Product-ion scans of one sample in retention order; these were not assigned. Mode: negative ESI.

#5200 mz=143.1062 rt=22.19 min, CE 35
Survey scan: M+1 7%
143.1062  100.0
99.9243  10.4
99.0436  4.5
100.0025  3.5
125.0597  1.7
99.0800  1.6
73.0280  1.6
83.0490  1.0
116.0237  0.7
71.0486  0.6

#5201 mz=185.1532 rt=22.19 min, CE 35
185.1533  100.0
135.9435  50.4
65.0131  34.3
114.0082  21.0
65.9971  11.1
102.0082  10.8
157.9984  9.4
60.9918  8.3
141.0906  7.6
125.0959  5.7

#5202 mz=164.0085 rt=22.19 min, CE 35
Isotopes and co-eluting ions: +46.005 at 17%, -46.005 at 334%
136.0137  100.0
149.0081  57.0
65.9970  47.7
164.0088  30.6
121.0279  21.0
136.9889  11.9
136.9980  11.2
93.0079  10.2
65.0129  10.1
122.0707  8.7

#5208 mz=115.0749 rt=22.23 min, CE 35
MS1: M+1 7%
115.0749  100.0
71.0487  18.8
71.0124  8.3
59.0124  5.2
74.9924  3.9
74.0231  3.0
72.0440  2.7
97.0280  2.2
89.0128  2.0
96.9760  1.8

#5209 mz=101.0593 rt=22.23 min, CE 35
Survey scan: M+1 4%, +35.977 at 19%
101.0593  100.0
60.9917  19.8
56.9943  10.4
58.0284  2.2
99.0414  1.8
60.0075  1.2
73.0278  1.2
57.0331  0.9
74.0232  0.5
61.9867  0.5

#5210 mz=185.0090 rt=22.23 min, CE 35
185.0092  100.0
135.9435  98.3
65.0130  47.2
114.0082  43.7
141.0903  19.8
60.9916  15.0
157.9984  13.4
102.0083  13.2
141.0187  11.8
65.9969  9.8

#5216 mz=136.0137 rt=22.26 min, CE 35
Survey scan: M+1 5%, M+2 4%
136.0137  100.0
65.9970  69.4
109.9405  28.7
65.0131  24.2
93.0079  11.9
109.0026  3.5

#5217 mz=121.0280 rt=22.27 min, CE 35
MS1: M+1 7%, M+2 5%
121.0281  100.0
94.9916  80.5
94.0284  6.3
65.9971  5.7
93.0331  4.9
66.0334  1.7

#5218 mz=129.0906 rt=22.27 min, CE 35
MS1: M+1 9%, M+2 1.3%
129.0906  100.0
59.0124  6.7
85.0644  5.5
88.0389  4.6
111.0438  4.3
83.0487  3.4
111.9384  2.3
85.0280  2.3
110.9392  2.2
57.0330  1.9

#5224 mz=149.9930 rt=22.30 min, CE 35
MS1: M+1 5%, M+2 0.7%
149.9924  100.0
106.0032  80.1
121.9980  16.0
136.0146  7.7
97.9868  3.0
133.9975  2.7
109.0390  2.4
108.0191  2.2
65.9967  1.9
81.9371  1.7

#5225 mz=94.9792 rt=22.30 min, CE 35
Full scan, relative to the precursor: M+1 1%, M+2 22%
76.9685  100.0
94.9792  79.2

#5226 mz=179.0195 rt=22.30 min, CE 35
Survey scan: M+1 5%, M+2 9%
65.0130  100.0
109.0028  83.3
136.0137  56.5
65.9970  54.5
108.0187  18.0
152.0085  6.6
94.9914  5.0
93.0080  4.4
179.0225  4.4
161.9931  4.3

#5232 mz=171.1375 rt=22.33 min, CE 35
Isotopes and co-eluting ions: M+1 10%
171.1375  100.0
127.0748  6.8
96.9586  4.3
127.1114  4.3
144.0186  3.9
59.0123  1.7
152.9264  1.3
111.0800  1.2
86.0232  0.9
153.0908  0.8

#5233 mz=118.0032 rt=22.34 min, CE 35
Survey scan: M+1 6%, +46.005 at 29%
118.0032  100.0
94.9915  16.3
65.9971  7.7
74.0313  4.3
100.9247  3.8
74.0232  3.2
91.0289  2.9
65.0130  2.6
59.0123  2.5
91.1026  1.4

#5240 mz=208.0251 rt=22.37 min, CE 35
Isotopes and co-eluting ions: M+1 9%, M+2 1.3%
208.0251  100.0
179.0222  26.0
180.0301  19.9
153.0190  18.9
165.0193  5.6
126.0083  5.0
206.0098  3.3
190.0146  1.4
181.0140  1.0
154.0226  0.6

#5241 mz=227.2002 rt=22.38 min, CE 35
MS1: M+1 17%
227.2006  100.0
73.0280  1.4
186.9021  1.2
137.9387  1.2
183.1382  1.0
201.0027  0.9
67.0663  0.9
144.8282  0.9

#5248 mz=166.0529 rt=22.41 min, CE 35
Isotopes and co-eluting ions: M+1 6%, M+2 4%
166.0529  100.0
79.9558  30.2
80.9637  2.5
150.0086  0.8
97.0029  0.8
68.9942  0.7
140.0086  0.6

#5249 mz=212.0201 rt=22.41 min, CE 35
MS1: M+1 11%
185.0091  100.0
212.0201  38.6
114.0082  5.0
64.9687  4.6
142.0034  4.4
169.0144  4.3
118.0031  3.5
148.1114  3.2
145.0138  3.0
139.0158  2.9

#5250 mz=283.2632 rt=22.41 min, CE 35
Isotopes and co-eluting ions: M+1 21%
283.2632  100.0
166.0524  2.1
138.1781  0.8

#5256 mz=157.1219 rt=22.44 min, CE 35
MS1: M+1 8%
157.1219  100.0
90.9698  5.0
102.0082  2.6
113.0589  1.5
130.0034  0.7

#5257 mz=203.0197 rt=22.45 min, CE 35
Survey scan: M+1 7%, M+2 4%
176.0088  100.0
133.0029  37.4
121.0029  32.1
148.9977  24.6
77.0130  23.9
105.0076  12.2
160.0141  10.4
89.0129  9.9
132.0187  8.1
203.0195  5.8

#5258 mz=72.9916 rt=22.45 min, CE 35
72.9916  100.0
58.4840  1.8
52.1426  1.8
66.9584  1.7
56.9042  1.5

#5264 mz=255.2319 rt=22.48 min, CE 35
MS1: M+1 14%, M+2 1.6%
255.2319  100.0
236.9066  1.5

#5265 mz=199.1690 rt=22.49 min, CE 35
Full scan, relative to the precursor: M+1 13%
199.1689  100.0
154.9585  8.9
181.9981  5.3
78.9576  4.0
126.0079  1.8
155.1058  0.9
128.0250  0.8
180.9549  0.8

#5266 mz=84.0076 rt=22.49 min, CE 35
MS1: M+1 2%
84.0076  100.0
63.6481  43.7
52.8400  35.0

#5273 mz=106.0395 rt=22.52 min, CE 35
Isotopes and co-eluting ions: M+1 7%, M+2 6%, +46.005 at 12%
106.0395  100.0
65.0130  14.6
64.0178  7.3
65.9971  1.5
83.0880  1.3

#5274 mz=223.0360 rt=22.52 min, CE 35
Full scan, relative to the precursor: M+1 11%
180.0301  100.0
153.0190  38.5
206.0095  29.2
223.0377  27.3
156.9418  13.2
126.0081  7.8
168.0303  6.4
196.0252  3.8
179.0227  3.4

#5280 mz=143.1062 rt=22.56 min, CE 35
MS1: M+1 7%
143.1062  100.0
99.9243  15.0
99.0437  4.1
100.0024  2.7
99.0801  2.4
73.0280  2.1
125.0595  1.3
97.0643  1.1
100.0753  0.7
116.0237  0.6

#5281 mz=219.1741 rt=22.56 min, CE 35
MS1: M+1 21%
219.1743  100.0
201.9884  2.6
148.9975  2.2
78.9574  2.1
200.9010  1.9
176.0088  1.9
65.9970  1.6
136.0135  1.0
135.9438  0.9
106.0029  0.8

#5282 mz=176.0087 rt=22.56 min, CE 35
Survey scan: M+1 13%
78.9575  100.0
176.0087  60.8
121.0028  35.5
158.9238  29.4
77.0130  28.5
148.9978  25.4
65.9969  8.3
105.0078  5.8
90.0080  5.5
133.0034  4.8

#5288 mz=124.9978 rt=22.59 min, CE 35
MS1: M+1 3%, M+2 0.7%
124.9978  100.0
81.0079  0.9
65.9972  0.8
67.0284  0.7
98.0083  0.6
79.0579  0.6

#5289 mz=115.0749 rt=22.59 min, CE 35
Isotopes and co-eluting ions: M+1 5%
115.0749  100.0
71.0488  18.1
71.0124  8.1
59.0124  4.6
74.9923  4.1
74.0232  1.9
97.0282  1.8
89.0131  1.8
72.0440  1.7
98.0233  1.5

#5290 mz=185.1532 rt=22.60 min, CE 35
185.1534  100.0
135.9436  53.6
65.0131  28.1
114.0083  20.9
65.9971  9.4
141.0906  8.7
157.9980  8.6
60.9917  8.3
125.0958  7.2
102.0081  6.5

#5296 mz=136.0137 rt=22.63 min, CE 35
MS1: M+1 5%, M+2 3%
136.0137  100.0
65.9971  61.8
109.9405  29.7
65.0130  21.6
93.0079  12.2
109.0027  3.7

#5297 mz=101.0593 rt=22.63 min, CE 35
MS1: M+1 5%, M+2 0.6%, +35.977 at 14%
101.0593  100.0
60.9917  19.9
56.9944  11.2
58.0284  2.3
73.0280  1.4
99.0414  1.3
60.0075  1.2
57.0331  1.0
73.0394  0.5

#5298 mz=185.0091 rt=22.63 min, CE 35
185.0090  100.0
135.9435  83.3
65.0130  43.6
114.0080  26.6
141.0904  14.8
60.9917  13.7
65.9970  11.8
157.9983  11.1
102.0081  10.5
141.0190  9.3

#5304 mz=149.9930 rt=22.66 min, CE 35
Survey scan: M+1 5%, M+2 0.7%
149.9923  100.0
106.0032  73.6
121.9985  13.5
136.0150  7.3
97.9864  4.3
133.9980  3.8
107.0062  3.1
65.9967  2.6
109.0385  2.5
123.0181  2.4

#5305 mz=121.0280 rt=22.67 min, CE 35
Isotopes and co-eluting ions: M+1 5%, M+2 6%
121.0281  100.0
94.9916  78.3
94.0284  7.7
93.0331  5.5
65.9971  5.4

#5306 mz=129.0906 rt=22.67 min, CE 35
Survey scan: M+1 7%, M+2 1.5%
129.0906  100.0
59.0124  6.5
85.0647  5.0
88.0390  4.7
111.0435  4.2
83.0488  3.6
111.9383  2.5
85.0281  2.2
58.0283  2.2
57.0331  2.1

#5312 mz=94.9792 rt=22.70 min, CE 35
76.9686  100.0
94.9792  82.2

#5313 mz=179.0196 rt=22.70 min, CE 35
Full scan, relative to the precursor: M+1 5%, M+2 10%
65.0130  100.0
109.0028  81.8
136.0137  58.9
65.9970  55.7
108.0188  17.8
152.0085  6.2
179.0224  6.1
93.0079  5.4
94.9917  4.8
161.9930  4.0

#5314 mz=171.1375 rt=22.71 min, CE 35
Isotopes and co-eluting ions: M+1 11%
171.1376  100.0
127.0746  4.8
127.1116  4.7
96.9586  4.0
144.0188  1.9
152.9266  1.8
89.0129  1.3
99.0799  1.2
153.0902  1.0
111.0800  1.0

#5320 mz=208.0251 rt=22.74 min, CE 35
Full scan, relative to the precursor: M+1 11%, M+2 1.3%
208.0252  100.0
179.0223  27.8
180.0301  18.4
153.0191  17.8
165.0192  5.2
126.0083  5.2
206.0096  2.9
181.0145  1.3
114.0084  0.8
190.0141  0.7

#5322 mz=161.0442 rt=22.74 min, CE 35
65.9970  100.0
73.0279  76.7
59.0123  58.1
71.0122  57.2
85.0279  48.6
60.9915  47.6
161.0447  46.7
90.0082  37.9
101.0228  37.3
65.0129  35.5

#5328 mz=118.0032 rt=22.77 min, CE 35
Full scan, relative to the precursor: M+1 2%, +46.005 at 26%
118.0032  100.0
94.9916  15.7
65.9971  10.0
100.9245  6.0
91.0285  5.0
74.0315  4.5
74.0232  3.7
59.0122  2.4
65.0130  2.3
99.1126  2.0

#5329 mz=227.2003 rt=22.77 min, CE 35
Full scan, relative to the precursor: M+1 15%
227.2007  100.0
183.1377  1.6
57.0330  1.0
143.8802  0.9
137.9389  0.9

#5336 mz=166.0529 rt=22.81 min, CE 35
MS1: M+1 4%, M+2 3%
166.0529  100.0
79.9558  31.2
80.9637  2.2
68.9943  0.9
150.0081  0.9

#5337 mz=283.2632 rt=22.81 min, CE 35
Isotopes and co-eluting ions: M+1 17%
283.2631  100.0
166.0532  2.1
135.9439  1.2
108.0694  0.6

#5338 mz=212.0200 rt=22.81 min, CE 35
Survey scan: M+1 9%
185.0091  100.0
212.0203  43.1
114.0082  6.5
64.9688  6.0
148.1115  4.4
65.9970  4.4
169.0145  4.3
118.0031  4.1
145.0140  4.0
142.0030  4.0

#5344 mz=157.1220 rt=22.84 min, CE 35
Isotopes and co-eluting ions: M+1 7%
157.1219  100.0
90.9699  6.9
102.0085  2.6
113.0590  1.3
130.0028  0.6
113.0956  0.5

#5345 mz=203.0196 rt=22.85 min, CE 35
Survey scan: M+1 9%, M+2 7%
176.0087  100.0
133.0029  35.8
121.0030  26.6
148.9978  23.9
77.0130  23.2
160.0142  12.3
89.0129  10.0
105.0080  9.7
137.9387  7.3
65.9969  7.0

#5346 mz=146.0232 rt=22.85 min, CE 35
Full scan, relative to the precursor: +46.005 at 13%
146.0233  100.0
119.0238  7.6
65.9968  6.7
61.9868  4.7
118.0283  4.5
62.9706  2.1
107.8640  2.0

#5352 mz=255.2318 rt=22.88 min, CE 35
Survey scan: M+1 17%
255.2319  100.0
254.9180  1.9
255.1752  0.7
255.2867  0.6

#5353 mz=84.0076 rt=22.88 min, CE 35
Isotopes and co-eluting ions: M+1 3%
84.0075  100.0
64.3847  37.3
57.8849  34.8
71.5098  33.7
63.8130  31.0

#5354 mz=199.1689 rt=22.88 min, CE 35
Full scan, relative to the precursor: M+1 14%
199.1690  100.0
181.9983  6.0
154.9584  4.5
78.9576  3.5
126.0082  3.0
173.0089  2.5
102.0081  2.0
155.0344  1.7
181.0141  1.7
65.9969  1.7

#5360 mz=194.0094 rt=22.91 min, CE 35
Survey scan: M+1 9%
194.0094  100.0
65.9971  55.6
102.0083  25.7
164.0114  6.6
166.0145  3.8
142.0029  2.4
140.0113  1.7
90.0083  1.2

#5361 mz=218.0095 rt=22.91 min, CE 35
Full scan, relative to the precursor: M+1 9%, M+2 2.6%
218.0096  100.0
190.0144  8.6
191.0180  7.3
161.0088  0.5

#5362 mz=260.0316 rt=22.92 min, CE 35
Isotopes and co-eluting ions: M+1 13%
190.0144  100.0
217.0255  38.5
260.0321  2.8

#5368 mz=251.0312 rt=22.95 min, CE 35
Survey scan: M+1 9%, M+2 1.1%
180.0301  100.0
206.0095  41.1
251.0314  10.4
153.0191  9.6
165.0193  5.1
208.0252  4.0

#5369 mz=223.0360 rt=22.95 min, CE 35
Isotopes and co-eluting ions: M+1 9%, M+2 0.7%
180.0301  100.0
153.0190  34.2
223.0363  27.1
206.0094  25.6
126.0082  7.8
168.0301  6.8
196.0251  4.7
179.0222  3.2

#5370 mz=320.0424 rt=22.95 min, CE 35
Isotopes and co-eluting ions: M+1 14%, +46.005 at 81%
320.0425  100.0
293.0319  20.9
165.0193  19.1
190.0143  11.9
304.0239  9.4
266.0210  2.9
279.0286  2.1
180.0174  1.4
255.0285  1.2
140.0241  0.9

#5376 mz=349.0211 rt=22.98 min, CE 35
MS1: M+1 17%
165.0192  100.0
349.0206  26.9
294.0155  22.6
293.0321  12.5
266.0211  10.5
321.0261  9.7
190.0144  7.5
157.0142  7.0
206.0094  4.6

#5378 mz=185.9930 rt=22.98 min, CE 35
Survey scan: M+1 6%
65.9971  100.0
142.0031  33.4
185.9937  20.1
102.0083  11.2
130.0031  3.6
137.9386  2.0
67.0003  2.0

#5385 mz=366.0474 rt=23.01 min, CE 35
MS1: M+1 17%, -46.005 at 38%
366.0480  100.0
180.0301  87.7
295.0474  86.0
322.0585  31.5
323.0423  28.9
349.0215  24.5
205.0254  17.7
190.0140  9.4
246.0525  7.2
206.0095  7.2

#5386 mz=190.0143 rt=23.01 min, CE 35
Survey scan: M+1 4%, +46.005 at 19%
190.0144  100.0
114.0080  2.0

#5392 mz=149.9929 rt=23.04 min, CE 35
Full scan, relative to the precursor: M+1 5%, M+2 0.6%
149.9928  100.0
106.0031  76.1
121.9981  14.9
97.9869  4.0
107.0063  2.6

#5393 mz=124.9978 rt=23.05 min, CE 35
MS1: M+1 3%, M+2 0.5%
124.9978  100.0
81.0081  1.3
100.9311  0.8

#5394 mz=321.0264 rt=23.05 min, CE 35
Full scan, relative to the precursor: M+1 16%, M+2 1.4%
165.0192  100.0
293.0319  12.8
266.0210  11.9
321.0240  11.0
190.0144  8.1

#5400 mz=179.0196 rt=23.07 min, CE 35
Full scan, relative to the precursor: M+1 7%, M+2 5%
65.0131  100.0
109.0028  73.7
65.9970  52.3
136.0137  45.2
108.0188  17.3
179.0218  7.6
93.0079  4.5
161.9933  4.4
152.0084  2.4

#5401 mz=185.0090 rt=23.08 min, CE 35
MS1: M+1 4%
185.0091  100.0
65.0130  33.6
114.0082  18.9
65.9970  18.2
141.0191  9.3
102.0083  9.2
135.9435  8.6
142.0032  8.4
157.9982  7.6
130.0033  2.8

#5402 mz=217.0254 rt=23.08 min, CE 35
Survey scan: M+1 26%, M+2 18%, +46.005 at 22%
190.0144  100.0
217.0255  24.2

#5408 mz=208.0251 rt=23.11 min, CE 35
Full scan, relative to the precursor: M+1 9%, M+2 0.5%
208.0251  100.0
179.0223  26.8
153.0191  18.9
180.0302  17.8
165.0192  9.4
126.0083  5.6
206.0098  3.3
181.0141  2.4
138.0080  1.4
190.0143  1.3

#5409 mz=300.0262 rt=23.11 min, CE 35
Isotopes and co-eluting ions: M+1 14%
273.0156  100.0
206.0094  53.1
190.0145  50.1
165.0193  41.6
180.0301  38.5
300.0263  29.2
245.0207  26.9
207.0175  11.2
181.0140  8.1
217.0255  6.5

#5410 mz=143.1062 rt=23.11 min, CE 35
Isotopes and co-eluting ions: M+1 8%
143.1062  100.0
99.0438  4.5
89.0130  3.6
100.0026  3.1
110.9384  1.8
73.0279  1.6
116.0239  1.6
99.0800  1.3
99.9241  1.3
125.0594  0.7

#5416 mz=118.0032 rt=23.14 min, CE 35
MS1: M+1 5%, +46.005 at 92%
118.0032  100.0
65.9971  9.1
98.9170  0.8
101.8639  0.8
58.0135  0.6

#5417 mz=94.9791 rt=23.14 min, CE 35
76.9686  100.0
94.9792  70.2

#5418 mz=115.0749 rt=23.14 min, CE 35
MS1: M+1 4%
115.0749  100.0
71.0488  9.6
71.0124  5.6
89.0130  3.1
59.0124  2.4
98.0229  1.6
97.0279  1.2
73.0392  1.1
74.0234  0.8
55.9850  0.6

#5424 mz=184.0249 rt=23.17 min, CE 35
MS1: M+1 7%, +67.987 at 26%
184.0254  100.0
141.0190  45.8
65.0130  40.9
118.0032  25.9
114.0082  23.4
102.0082  5.4
135.9434  5.2
157.0143  4.7
157.9983  4.5
89.0130  3.5

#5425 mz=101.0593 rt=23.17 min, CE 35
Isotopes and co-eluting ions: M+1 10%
101.0593  100.0
60.9916  19.7
56.9944  4.7
60.0076  2.0
58.0283  1.5
73.0281  0.6

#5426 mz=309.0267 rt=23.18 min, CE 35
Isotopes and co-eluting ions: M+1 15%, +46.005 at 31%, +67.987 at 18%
282.0157  100.0
202.0145  27.1
255.0289  20.3
254.0210  12.0
190.0142  9.8
206.0095  8.5
280.9971  7.1
217.0260  4.0
180.0302  3.4
203.0215  3.2

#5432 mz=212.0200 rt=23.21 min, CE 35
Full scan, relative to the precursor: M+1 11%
185.0090  100.0
212.0201  50.6
139.0160  25.7
169.0140  7.0
114.0081  6.7
65.9969  4.3
88.0052  4.2
118.0032  4.0
142.0031  3.5
145.0139  3.0

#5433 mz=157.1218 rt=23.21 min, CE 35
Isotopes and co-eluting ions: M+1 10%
157.1220  100.0
102.0082  27.1
130.0032  6.4
113.0591  1.0
65.0131  0.6

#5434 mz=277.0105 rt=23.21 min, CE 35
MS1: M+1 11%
206.0094  100.0
277.0097  13.7
207.0128  5.0
190.0142  2.9

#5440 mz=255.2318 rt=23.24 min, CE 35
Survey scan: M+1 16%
255.2320  100.0
229.0257  3.7
190.0145  3.3
203.0223  0.8
202.0141  0.7
65.9968  0.7
184.0258  0.6
196.0138  0.5

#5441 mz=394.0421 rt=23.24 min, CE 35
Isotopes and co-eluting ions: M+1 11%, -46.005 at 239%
366.0480  100.0
180.0301  49.2
206.0096  30.9
351.0370  28.6
295.0476  28.4
394.0425  24.7
190.0144  17.6
179.0223  17.3
322.0587  15.8
323.0421  14.8

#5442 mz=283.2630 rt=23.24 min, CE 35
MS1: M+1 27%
283.2631  100.0
256.0369  8.5
190.0143  2.3
206.0095  2.3
229.0252  1.8
218.0091  1.1
224.0204  1.1
126.0082  1.1
202.0143  1.0
257.0208  0.9

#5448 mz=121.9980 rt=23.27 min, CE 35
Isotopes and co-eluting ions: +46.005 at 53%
121.9982  100.0
94.0283  73.1
65.9969  15.8
66.0334  15.7
67.0003  14.9
94.9917  10.3
60.9916  7.1
95.0122  6.5

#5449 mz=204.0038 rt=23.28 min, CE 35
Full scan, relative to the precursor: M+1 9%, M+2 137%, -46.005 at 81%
89.0130  100.0
160.0138  87.8
117.0079  24.6
116.0239  21.6
204.0032  20.1
133.9979  14.9
178.0145  14.0
102.0082  9.3
149.9927  8.5
65.9970  7.6

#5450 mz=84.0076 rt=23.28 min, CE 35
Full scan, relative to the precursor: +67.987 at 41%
84.0076  100.0
75.7351  34.2
66.1659  32.7
58.7562  30.6
51.1479  26.8

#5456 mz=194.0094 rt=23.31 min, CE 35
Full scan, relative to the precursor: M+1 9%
65.9971  100.0
194.0094  69.4
102.0083  48.4
166.0142  3.8
142.0030  3.7
118.0032  2.9
164.0117  2.8
90.0081  2.3

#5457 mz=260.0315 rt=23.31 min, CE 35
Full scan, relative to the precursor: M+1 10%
190.0145  100.0
217.0255  39.6
206.0095  21.0
260.0319  2.5
180.0300  2.2
232.0374  2.1

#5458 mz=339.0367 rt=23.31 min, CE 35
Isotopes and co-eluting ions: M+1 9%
322.0106  100.0
294.0157  67.2
280.0126  15.8
165.0193  14.6
266.0211  11.3
190.0142  10.2
140.0239  9.7
339.0358  9.2
296.0310  7.3
252.0175  6.6

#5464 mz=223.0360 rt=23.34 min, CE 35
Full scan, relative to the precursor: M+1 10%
180.0301  100.0
153.0191  36.5
206.0094  26.6
223.0363  26.2
168.0300  8.3
126.0083  7.3
196.0251  4.1
179.0222  2.3

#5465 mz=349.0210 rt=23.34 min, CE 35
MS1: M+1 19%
165.0192  100.0
349.0201  27.1
294.0155  21.6
293.0317  12.9
321.0264  11.0
266.0210  10.6
190.0142  8.6
157.0141  6.5
206.0095  5.8
279.0281  2.1

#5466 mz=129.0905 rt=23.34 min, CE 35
129.0906  100.0
65.9971  6.0
59.0124  3.4
85.0645  2.8
88.0388  2.6
102.0081  1.8
111.0436  1.8
83.0488  1.3
85.0280  1.1
57.0331  1.0

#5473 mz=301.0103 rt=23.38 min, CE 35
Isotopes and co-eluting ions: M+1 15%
206.0095  100.0
190.0144  48.7
273.0150  22.4
229.0257  17.1
164.0090  5.1
191.0181  4.1
136.0137  3.6
65.9971  3.3
207.0131  3.2
202.0147  2.7

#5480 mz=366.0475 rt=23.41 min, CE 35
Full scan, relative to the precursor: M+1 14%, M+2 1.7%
180.0301  100.0
366.0479  96.4
295.0474  83.2
349.0214  32.7
323.0424  31.2
322.0586  25.9
205.0253  18.7
190.0142  14.0
206.0095  8.6
246.0523  8.5

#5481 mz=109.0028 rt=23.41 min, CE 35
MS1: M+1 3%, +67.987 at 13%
65.9970  100.0
65.0130  54.5
109.0028  23.3
81.9918  9.6
67.0287  3.3
64.0053  2.9
81.0444  2.6
92.9999  2.0

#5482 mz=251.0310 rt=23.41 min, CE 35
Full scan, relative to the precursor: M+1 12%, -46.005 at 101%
180.0301  100.0
206.0095  40.9
153.0190  11.4
251.0313  11.4
208.0253  8.0
165.0195  6.7
181.0336  5.0
126.0083  4.2
214.9252  4.1
207.0408  3.0

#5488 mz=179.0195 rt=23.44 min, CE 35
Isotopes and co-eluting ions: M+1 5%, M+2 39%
65.0130  100.0
109.0028  76.3
65.9970  51.9
136.0137  46.9
108.0188  17.4
179.0219  14.6
93.0080  4.8
161.9930  3.7
152.0088  3.6
126.0081  3.2

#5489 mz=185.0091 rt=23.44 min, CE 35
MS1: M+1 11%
185.0090  100.0
65.0130  42.2
114.0082  27.7
65.9970  20.4
157.9980  20.3
102.0082  20.0
142.0031  9.5
141.0188  8.9
130.0029  6.7
135.9434  6.2

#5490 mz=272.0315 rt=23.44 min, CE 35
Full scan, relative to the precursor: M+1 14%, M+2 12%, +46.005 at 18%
165.0192  100.0
65.9970  8.5
190.0143  7.2
217.0253  6.2
93.0079  5.4
179.0223  5.4
245.0204  3.4
206.0094  3.1
180.0300  2.7
272.0312  2.5

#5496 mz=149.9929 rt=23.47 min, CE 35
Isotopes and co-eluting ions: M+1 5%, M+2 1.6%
149.9929  100.0
106.0032  78.4
121.9982  15.0
65.9969  5.4
107.0063  2.6
97.9869  2.4
136.0151  1.9
121.1246  1.7

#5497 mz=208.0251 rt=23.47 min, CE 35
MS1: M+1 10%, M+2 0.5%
208.0251  100.0
153.0191  27.7
179.0223  26.0
180.0301  19.1
126.0082  14.8
181.0142  13.2
165.0193  5.4
206.0099  2.7
154.0028  1.3
190.0145  1.0

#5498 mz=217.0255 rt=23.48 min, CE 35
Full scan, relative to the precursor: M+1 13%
190.0144  100.0
217.0255  22.2

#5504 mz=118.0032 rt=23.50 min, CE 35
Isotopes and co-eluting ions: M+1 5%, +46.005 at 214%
118.0032  100.0
65.9971  8.6
83.9645  0.8
99.1219  0.8

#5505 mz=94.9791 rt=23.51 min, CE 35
76.9685  100.0
94.9791  56.2

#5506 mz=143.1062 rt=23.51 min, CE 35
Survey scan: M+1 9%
143.1062  100.0
89.0130  4.0
99.0436  3.2
100.0025  1.7
73.0279  1.2
99.0800  1.1
116.0236  1.0
125.0595  0.9
110.9381  0.8
83.0486  0.7

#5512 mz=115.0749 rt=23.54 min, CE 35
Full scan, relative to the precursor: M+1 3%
115.0749  100.0
71.0487  7.0
71.0122  2.2
59.0124  1.9
89.0130  1.2
97.0278  0.9
73.0392  0.8
111.0141  0.6
78.9651  0.6

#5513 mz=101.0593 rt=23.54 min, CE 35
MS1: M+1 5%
101.0593  100.0
60.9917  19.8
60.0077  2.1
56.9944  2.1
58.0285  0.5

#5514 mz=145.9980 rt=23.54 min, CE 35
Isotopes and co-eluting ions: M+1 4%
65.9970  100.0
145.9981  46.1
102.0083  8.7
67.0004  3.3
119.0068  2.8

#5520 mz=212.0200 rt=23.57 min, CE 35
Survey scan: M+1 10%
185.0091  100.0
212.0201  44.3
139.0160  23.7
169.0143  6.8
114.0081  6.0
118.0033  4.6
142.0033  4.4
65.9969  4.2
88.0051  3.8
145.0142  3.3

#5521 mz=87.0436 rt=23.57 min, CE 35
87.0436  100.0
87.0074  2.2
87.0189  0.7

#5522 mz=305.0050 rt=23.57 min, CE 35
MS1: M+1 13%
234.0047  100.0
207.0174  59.9
178.0145  40.3
217.0256  36.5
233.0208  32.4
261.0155  14.9
169.0142  12.6
206.0096  11.4
157.9983  11.2
114.0082  8.9

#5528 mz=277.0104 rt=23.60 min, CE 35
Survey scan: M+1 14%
206.0095  100.0
277.0101  14.7
207.0130  2.9

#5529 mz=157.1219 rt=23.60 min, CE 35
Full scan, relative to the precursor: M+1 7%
157.1220  100.0
102.0083  23.5
130.0034  6.4
113.0592  0.9

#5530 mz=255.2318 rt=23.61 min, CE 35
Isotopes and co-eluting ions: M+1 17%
255.2319  100.0
190.0143  0.9
229.0262  0.6

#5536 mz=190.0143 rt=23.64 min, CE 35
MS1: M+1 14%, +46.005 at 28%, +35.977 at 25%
190.0145  100.0
114.0080  1.8
65.9971  1.0
136.9975  1.0

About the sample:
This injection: blank or medium control
Accession: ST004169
